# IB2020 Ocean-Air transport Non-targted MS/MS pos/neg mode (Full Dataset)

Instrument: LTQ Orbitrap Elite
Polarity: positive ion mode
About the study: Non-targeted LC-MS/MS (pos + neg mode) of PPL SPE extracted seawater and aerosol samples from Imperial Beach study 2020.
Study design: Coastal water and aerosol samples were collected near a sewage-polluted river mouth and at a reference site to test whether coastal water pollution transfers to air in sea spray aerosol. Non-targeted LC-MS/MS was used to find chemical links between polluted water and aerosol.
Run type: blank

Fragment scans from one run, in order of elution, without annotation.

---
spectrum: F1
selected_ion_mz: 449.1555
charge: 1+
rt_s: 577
mz_values: [312.9461,367.0992,383.0967,385.1100,403.1231,421.1338,426.1390,444.1511]
intensity_values: [314,313,1408,401,3291,9999,1336,1024]

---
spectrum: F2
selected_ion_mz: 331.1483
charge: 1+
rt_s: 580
mz_values: [114.9612,115.9675,116.9736,164.0013,170.0857,181.0867,202.1421,331.1481]
intensity_values: [905,399,501,345,9999,809,2419,7529]

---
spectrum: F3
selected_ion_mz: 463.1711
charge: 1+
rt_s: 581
mz_values: [299.0036,313.0203,327.0372,341.0499,379.1017,397.1127,399.1295,415.1206,417.1383,420.1236,422.1404,435.1490,440.1543,458.1650,463.1708]
intensity_values: [398,550,695,532,486,2030,324,316,2328,312,1059,9999,7880,7416,908]

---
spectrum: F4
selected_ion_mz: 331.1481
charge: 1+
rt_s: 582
mz_values: [114.9612,145.9906,148.0240,154.1083,164.0010,170.0855,179.0531,186.1646,202.1419,234.1130,331.1477]
intensity_values: [214,2030,195,2903,5019,3747,3510,3562,6371,1044,9999]

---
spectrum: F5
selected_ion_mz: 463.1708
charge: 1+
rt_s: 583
mz_values: [397.1128,399.1353,417.1385,422.1427,435.1494,440.1546,458.1655,463.1718]
intensity_values: [948,313,2171,957,9999,5717,5541,651]

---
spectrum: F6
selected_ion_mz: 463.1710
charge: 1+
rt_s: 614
mz_values: [381.1186,397.1127,399.1267,417.1385,435.1491,440.1529,458.1609]
intensity_values: [583,1941,735,4824,9999,1398,660]

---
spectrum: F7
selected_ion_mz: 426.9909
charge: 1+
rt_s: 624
mz_values: [167.1040,189.0155,247.1478,250.1352,276.0327,301.1409,303.0201,313.0412,315.1199,317.0352,328.0639,331.0514,346.0749,384.9446,411.9675,426.9910]
intensity_values: [229,143,142,124,123,291,66,51,444,87,171,83,71,97,94,9999]

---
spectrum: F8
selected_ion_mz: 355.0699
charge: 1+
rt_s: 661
mz_values: [56.0112,73.0473,91.0571,95.0857,97.1013,109.0679,109.1002,114.0731,208.8047,254.2478,267.0000,268.9781,285.0092,286.9883,293.7501,303.0200,309.2615,355.0721]
intensity_values: [307,783,9999,480,382,367,382,1960,327,794,357,2890,7571,2757,307,4698,367,8207]

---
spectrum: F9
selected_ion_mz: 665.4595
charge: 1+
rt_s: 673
mz_values: [439.2015,440.2057,441.2083,495.2675,496.2685,497.2711,552.3315,553.3331,609.4042]
intensity_values: [339,1949,1642,1437,7499,9999,1911,4292,757]

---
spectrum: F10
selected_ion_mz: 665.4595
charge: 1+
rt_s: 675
mz_values: [105.0703,162.8589,355.3001,384.3250,401.3531,440.2036,441.2084,495.2641,496.2685,497.2719,552.3303,553.3333,609.3945]
intensity_values: [450,376,524,2973,390,1731,1428,1255,6562,9999,1753,4282,365]

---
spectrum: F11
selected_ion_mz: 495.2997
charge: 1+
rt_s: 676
mz_values: [327.0775,383.1400,439.2026,495.3041]
intensity_values: [997,3723,4853,9999]

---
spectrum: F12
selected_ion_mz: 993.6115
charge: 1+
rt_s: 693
mz_values: [114.0451,129.0540,200.9973,201.1118,313.2372,314.2413,318.8612,401.2141,481.2765,482.2784,535.3225,536.3237,681.3840,682.3752,735.4147,736.4200,881.4772,993.6091]
intensity_values: [142,251,132,360,760,138,138,238,1588,412,1506,226,870,218,366,276,141,9999]

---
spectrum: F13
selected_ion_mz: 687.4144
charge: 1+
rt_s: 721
mz_values: [52.9611,56.9866,64.0380,106.0438,110.8570,153.1433,213.1447,220.0575,247.8607,269.1881,346.3173,570.0276,611.4843,687.4113]
intensity_values: [612,594,596,602,593,638,619,694,619,668,674,642,720,9999]

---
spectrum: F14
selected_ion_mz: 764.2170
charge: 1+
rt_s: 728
mz_values: [91.0569,167.0551,168.0546,169.0518,239.0943,240.0954,241.0915,299.0609,300.0615,301.0583,302.0592,303.0552,357.0672,358.0673,359.0657,361.0252,362.0258,363.0229]
intensity_values: [3581,5405,2193,4318,2206,2387,3925,2766,5258,9999,5649,6474,1932,2064,2093,6088,4580,5844]

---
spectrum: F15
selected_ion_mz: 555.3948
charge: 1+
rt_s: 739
mz_values: [263.1978,313.1804,314.1838,315.1773,555.3888]
intensity_values: [620,3540,5639,9999,1938]

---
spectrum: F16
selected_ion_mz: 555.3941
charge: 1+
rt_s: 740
mz_values: [82.1113,109.0155,217.9454,263.1973,313.1793,314.1831,315.1762,396.8924,428.2657,475.4901,483.6834]
intensity_values: [324,301,329,885,3493,6210,9999,318,352,302,434]

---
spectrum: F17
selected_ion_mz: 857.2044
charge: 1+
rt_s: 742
mz_values: [65.0812,82.0666,88.0198,107.0614,146.0772,177.0758,202.2483,282.2942,283.0502,311.2913,318.6643,459.3873,503.7850,857.2037]
intensity_values: [95,96,106,101,98,111,101,91,101,116,99,114,102,9999]

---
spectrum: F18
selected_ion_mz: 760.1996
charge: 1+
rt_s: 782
mz_values: [91.0570,167.0558,223.0637,225.0433,281.0512,285.0091,286.9893,299.0618,300.0671,303.0182,314.8762,336.8217,344.9788,355.0696,359.0313,373.0807,429.0925,749.8530]
intensity_values: [2832,801,7309,2373,1399,2810,1390,9999,680,1346,833,683,721,9149,4226,1968,1196,663]

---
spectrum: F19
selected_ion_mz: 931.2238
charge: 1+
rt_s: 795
mz_values: [81.9985,106.8645,120.0089,126.9610,173.0537,196.0133,271.2318,281.9478,395.7869,400.0262,408.4362,475.5367,521.6107,526.9182,575.8246,666.2756,706.4346,931.2216]
intensity_values: [325,344,303,337,331,315,346,381,301,348,329,316,318,311,336,335,305,9999]

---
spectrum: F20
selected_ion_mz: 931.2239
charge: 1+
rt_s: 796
mz_values: [51.9560,64.0582,112.9053,196.1722,233.7409,262.1777,268.0931,309.2792,318.2946,334.3404,422.7243,653.2498,681.0023,706.9511,742.2690,931.2216]
intensity_values: [299,406,552,367,389,373,402,475,395,450,375,557,408,368,428,9999]

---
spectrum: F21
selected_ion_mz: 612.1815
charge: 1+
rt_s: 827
mz_values: [91.0570,167.0551,239.0946,240.0954,241.0918,285.0095,287.0094,299.0612,300.0620,301.0587,303.0193,305.0186,355.0693,356.0697,357.0673,373.0787,375.0782,420.9932]
intensity_values: [4213,2722,5502,1556,2450,2014,1551,3691,1612,3344,1249,947,5952,3640,9999,1122,1792,1861]

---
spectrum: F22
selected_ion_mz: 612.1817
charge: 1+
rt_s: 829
mz_values: [91.0569,167.0550,221.0836,239.0945,240.0949,241.0915,285.0086,287.0092,299.0608,300.0614,301.0586,303.0192,355.0689,356.0693,357.0668,373.0786,375.0773,420.9918]
intensity_values: [4287,3029,1078,5165,1730,2370,2261,1516,3921,1572,3662,1400,5956,3723,9999,1174,1843,1966]

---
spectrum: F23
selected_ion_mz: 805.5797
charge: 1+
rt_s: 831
mz_values: [159.0641,265.2518,305.2448,365.2654,381.2998,403.2804,463.3018,503.5402,603.5272,625.5163,685.5358,745.5572,805.5753]
intensity_values: [382,712,748,9999,1846,1736,7416,352,554,406,3928,6371,4938]

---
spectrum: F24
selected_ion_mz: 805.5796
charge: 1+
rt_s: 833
mz_values: [56.9468,56.9641,68.0689,80.0845,127.1191,159.0654,265.2529,305.2443,365.2658,381.2993,403.2804,405.9338,463.3017,603.5312,685.5355,745.5578,805.5770]
intensity_values: [317,323,302,390,309,566,920,411,9999,2849,2130,330,8090,753,3823,6059,4575]

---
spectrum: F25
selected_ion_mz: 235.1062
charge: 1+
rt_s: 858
mz_values: [111.0534,113.9636,131.9744,151.0387,211.9273,224.9262,229.9263,235.1058]
intensity_values: [1776,233,367,4763,180,167,176,9999]

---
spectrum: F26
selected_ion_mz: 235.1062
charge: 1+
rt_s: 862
mz_values: [111.0533,113.9639,131.9742,151.0387,224.9277,229.9267,235.1057]
intensity_values: [1706,206,286,4724,173,166,9999]

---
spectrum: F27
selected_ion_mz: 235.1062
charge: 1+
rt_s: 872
mz_values: [111.0533,131.9737,151.0387,229.9273,235.1057]
intensity_values: [1639,245,4716,211,9999]

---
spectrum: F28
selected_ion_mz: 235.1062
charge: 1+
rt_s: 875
mz_values: [111.0532,131.9738,151.0386,229.9271,235.1056]
intensity_values: [1639,163,4611,143,9999]

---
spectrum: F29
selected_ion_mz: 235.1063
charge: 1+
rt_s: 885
mz_values: [111.0533,113.9629,131.9733,151.0387,235.1057]
intensity_values: [1626,144,163,4582,9999]

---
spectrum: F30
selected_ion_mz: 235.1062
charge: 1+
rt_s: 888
mz_values: [111.0532,131.9738,151.0386,235.1056]
intensity_values: [1670,171,4489,9999]

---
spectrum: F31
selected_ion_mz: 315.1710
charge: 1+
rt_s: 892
mz_values: [61.9687,72.9816,100.0471,114.9967,154.1082,170.0851,179.9017,257.2993,308.1276,309.8986,315.1705]
intensity_values: [339,386,333,356,3942,6474,347,363,344,367,9999]

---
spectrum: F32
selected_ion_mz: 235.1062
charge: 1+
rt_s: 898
mz_values: [111.0533,151.0387,235.1057]
intensity_values: [1677,4563,9999]

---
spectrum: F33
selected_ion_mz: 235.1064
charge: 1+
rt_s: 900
mz_values: [111.0534,151.0388,235.1059]
intensity_values: [1517,4643,9999]
